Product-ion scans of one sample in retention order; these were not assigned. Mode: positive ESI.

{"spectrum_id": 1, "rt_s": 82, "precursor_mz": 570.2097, "mz": [105.0349, 184.0713, 431.1473, 553.1815], "relInt": [0.04, 0.04, 1.00, 0.07]}

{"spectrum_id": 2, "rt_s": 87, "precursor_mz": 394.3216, "mz": [91.0556, 227.1971, 266.2799, 302.2638, 338.2103, 348.2166, 351.1708, 358.3479, 377.2933, 394.3234], "relInt": [0.02, 0.07, 0.05, 0.02, 0.02, 0.04, 0.07, 0.24, 0.02, 1.00]}

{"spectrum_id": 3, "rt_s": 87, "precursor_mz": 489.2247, "mz": [105.0663, 119.0844, 249.1171, 369.1653, 392.3382, 392.3549, 416.2165, 472.2763, 472.3282, 489.2225], "relInt": [0.15, 0.10, 0.09, 0.09, 0.07, 0.09, 0.23, 0.12, 0.12, 1.00]}

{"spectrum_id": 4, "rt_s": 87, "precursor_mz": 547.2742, "mz": [119.0834, 133.0842, 184.0733, 269.2023, 292.2394, 403.2357, 404.2339, 529.3665, 530.3754, 547.2809], "relInt": [0.07, 0.06, 0.09, 0.20, 0.10, 0.07, 0.16, 0.07, 1.00, 0.46]}

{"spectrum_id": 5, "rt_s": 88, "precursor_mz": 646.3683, "mz": [133.0848, 460.2837, 461.1191, 461.2827, 461.3047, 564.1925, 586.1341, 586.1691, 605.1291, 605.1565], "relInt": [0.25, 0.45, 0.53, 0.51, 0.13, 0.90, 0.13, 1.00, 0.16, 0.12]}

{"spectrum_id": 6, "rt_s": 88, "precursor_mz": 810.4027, "mz": [184.0992, 185.1082, 269.2003, 564.1875, 581.2100, 766.3419, 793.5186, 793.5589, 810.4017], "relInt": [0.11, 0.08, 1.00, 0.07, 0.02, 0.02, 0.05, 0.03, 0.86]}

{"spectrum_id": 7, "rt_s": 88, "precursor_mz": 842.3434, "mz": [564.1883, 842.3383], "relInt": [1.00, 0.21]}

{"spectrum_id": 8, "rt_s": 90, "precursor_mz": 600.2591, "mz": [59.0624, 89.0610, 133.0859, 177.1116, 221.1390, 371.2250, 415.2542, 583.4382, 598.3468, 600.2603], "relInt": [0.17, 0.02, 0.05, 0.03, 0.01, 0.01, 0.21, 0.04, 0.01, 1.00]}

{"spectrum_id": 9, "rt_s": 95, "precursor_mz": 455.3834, "mz": [59.0622, 314.2769, 350.3045, 455.3828], "relInt": [0.04, 0.04, 1.00, 0.92]}

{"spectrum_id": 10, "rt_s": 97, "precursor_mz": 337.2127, "mz": [59.0630, 254.1523, 277.1975, 279.0991, 337.2118], "relInt": [1.00, 0.03, 0.06, 0.07, 0.63]}

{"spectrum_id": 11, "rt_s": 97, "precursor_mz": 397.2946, "mz": [89.0567, 107.0870, 119.0267, 121.0671, 133.0665, 135.0826, 271.1524, 296.1941, 310.1919, 337.2113], "relInt": [0.23, 0.15, 0.14, 0.16, 0.17, 0.25, 1.00, 0.18, 0.15, 0.23]}

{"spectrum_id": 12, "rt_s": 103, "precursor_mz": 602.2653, "mz": [161.9944, 165.0312, 308.0869, 354.0494, 485.2672, 504.1490, 544.3298, 560.2159, 585.4420, 602.2626], "relInt": [0.03, 0.03, 0.23, 0.38, 0.03, 0.06, 0.08, 0.88, 0.04, 1.00]}

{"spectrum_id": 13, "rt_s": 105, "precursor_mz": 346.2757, "mz": [98.9839, 131.0829, 174.9926, 251.0013, 311.2641, 328.2215, 328.2909, 329.0016, 331.2146, 346.2787], "relInt": [0.36, 0.29, 0.31, 0.31, 0.23, 0.23, 0.30, 1.00, 0.34, 0.71]}

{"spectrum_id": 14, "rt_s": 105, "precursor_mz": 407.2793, "mz": [113.1342, 129.1332, 149.0226, 167.0300, 239.1481, 262.1200, 279.1666, 333.1937, 389.3409, 407.2736], "relInt": [0.03, 0.08, 0.45, 0.07, 0.08, 0.08, 0.03, 0.14, 0.05, 1.00]}

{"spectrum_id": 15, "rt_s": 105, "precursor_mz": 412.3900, "mz": [59.0619, 59.0725, 100.1105, 102.1261, 137.1311, 293.1778, 352.2074, 395.3123, 395.3825, 412.3910], "relInt": [0.22, 0.10, 0.04, 0.06, 0.03, 0.57, 0.16, 0.18, 0.22, 1.00]}

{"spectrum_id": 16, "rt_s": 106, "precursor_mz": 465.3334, "mz": [59.0621, 197.0721, 220.1228, 235.1459, 237.1660, 301.1410, 331.1439, 420.2822, 447.3581, 465.3319], "relInt": [0.26, 0.02, 0.02, 0.07, 0.02, 0.02, 0.07, 0.11, 0.02, 1.00]}

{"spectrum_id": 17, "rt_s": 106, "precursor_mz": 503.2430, "mz": [88.1147, 119.0855, 122.0714, 382.2774, 406.3588, 444.2640, 460.2474, 485.2658, 486.3492, 503.2419], "relInt": [0.08, 0.09, 0.98, 1.00, 0.19, 0.10, 0.41, 0.09, 0.14, 0.81]}

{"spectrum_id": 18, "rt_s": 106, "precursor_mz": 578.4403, "mz": [237.1588, 279.1116, 282.2773, 300.2881, 457.2016, 518.2416, 518.2627, 533.2917, 561.3096, 578.4358], "relInt": [0.08, 0.08, 0.90, 0.72, 0.36, 0.15, 0.15, 0.12, 0.08, 1.00]}

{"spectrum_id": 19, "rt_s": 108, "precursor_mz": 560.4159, "mz": [104.1042, 290.0741, 308.0864, 354.0528, 501.2336, 543.2061, 543.2381, 543.3775, 543.4029, 560.4117], "relInt": [0.02, 0.02, 0.05, 0.05, 0.10, 0.09, 0.01, 0.01, 0.02, 1.00]}

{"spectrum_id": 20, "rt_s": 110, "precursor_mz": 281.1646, "mz": [122.0323, 123.0300, 149.0233, 150.0257, 151.0274, 205.0894, 206.0865, 207.0912, 239.1501, 281.1680], "relInt": [0.05, 0.03, 0.56, 0.92, 1.00, 0.04, 0.08, 0.20, 0.03, 0.40]}

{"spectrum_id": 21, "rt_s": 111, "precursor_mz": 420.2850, "mz": [88.1145, 170.1885, 171.1394, 182.1892, 325.0416, 364.2329, 374.2434, 392.2495, 403.3171, 420.2853], "relInt": [0.03, 0.03, 0.02, 0.04, 0.04, 0.02, 0.10, 0.07, 0.04, 1.00]}

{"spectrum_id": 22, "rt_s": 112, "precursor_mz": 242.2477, "mz": [98.9768, 127.0888, 141.0014, 142.1553, 143.0832, 159.1369, 165.9774, 200.1403, 225.1465, 242.2456], "relInt": [0.15, 0.04, 0.07, 0.07, 0.09, 0.11, 0.07, 0.18, 0.04, 1.00]}

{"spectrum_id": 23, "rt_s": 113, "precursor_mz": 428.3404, "mz": [59.0628, 88.1123, 133.0826, 165.0834, 271.1520, 286.1697, 309.2769, 348.2831, 383.3267, 411.3094], "relInt": [0.44, 0.20, 0.17, 0.18, 0.75, 0.28, 0.52, 0.22, 0.35, 1.00]}

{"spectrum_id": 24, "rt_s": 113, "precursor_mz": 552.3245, "mz": [88.1122, 235.1442, 237.1626, 256.2589, 367.3279, 465.2285, 472.3712, 476.2267, 494.3466, 552.3224], "relInt": [0.28, 0.02, 0.03, 0.02, 0.02, 0.03, 0.08, 0.03, 0.03, 1.00]}

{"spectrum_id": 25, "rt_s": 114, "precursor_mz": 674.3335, "mz": [59.0614, 463.2359, 489.2370, 532.3184, 533.4164, 560.2134, 614.3161, 618.2795, 657.5115, 674.3317], "relInt": [0.04, 0.01, 0.03, 0.01, 0.01, 0.06, 0.09, 0.02, 0.04, 1.00]}

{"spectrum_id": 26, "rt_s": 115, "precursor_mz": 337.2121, "mz": [59.0629, 89.0602, 133.0903, 151.0953, 152.0990, 279.0901, 302.2917, 320.2948, 337.2113], "relInt": [1.00, 0.06, 0.04, 0.28, 0.14, 0.09, 0.05, 0.28, 0.70]}

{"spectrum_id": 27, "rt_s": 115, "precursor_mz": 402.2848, "mz": [135.0802, 137.0943, 163.0770, 181.0843, 209.0792, 213.1102, 241.1048, 353.2320, 385.2589, 402.2887], "relInt": [0.15, 0.10, 0.14, 0.20, 1.00, 0.13, 0.63, 0.56, 0.55, 0.38]}

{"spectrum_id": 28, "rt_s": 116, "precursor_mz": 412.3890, "mz": [59.0618, 88.1096, 100.1114, 183.0978, 255.2143, 352.3150, 354.2291, 394.3732, 395.2777, 412.3937], "relInt": [0.34, 0.01, 0.02, 0.01, 0.02, 0.03, 0.02, 0.03, 0.06, 1.00]}

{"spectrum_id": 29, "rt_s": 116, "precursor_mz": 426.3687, "mz": [59.0629, 149.0226, 150.0264, 167.0293, 183.1745, 293.1799, 409.2302, 409.2667, 409.3442, 426.3674], "relInt": [0.32, 0.05, 0.04, 0.06, 0.03, 0.04, 0.03, 0.04, 0.07, 1.00]}

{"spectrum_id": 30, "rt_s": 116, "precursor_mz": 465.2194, "mz": [59.0630, 220.1225, 235.1470, 237.1617, 301.1402, 331.1485, 420.2764, 448.2403, 448.3125, 465.2208], "relInt": [0.63, 0.57, 1.00, 0.27, 0.34, 0.81, 0.26, 0.29, 0.54, 0.51]}

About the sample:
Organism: Homo sapiens
Study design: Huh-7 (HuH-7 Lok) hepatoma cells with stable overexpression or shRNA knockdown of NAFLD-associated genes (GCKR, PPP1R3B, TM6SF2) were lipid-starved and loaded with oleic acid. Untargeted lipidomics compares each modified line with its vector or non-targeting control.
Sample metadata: material: cultured hepatoma cells; strain: HuH-7 Lok; genotype: PPP1R3B knockdown (shRNA 2640); treatment: oleic acid 200 uM; time: 24 h; method: positive mode QTOF lipidomics; medium: delipidated serum DMEM
Data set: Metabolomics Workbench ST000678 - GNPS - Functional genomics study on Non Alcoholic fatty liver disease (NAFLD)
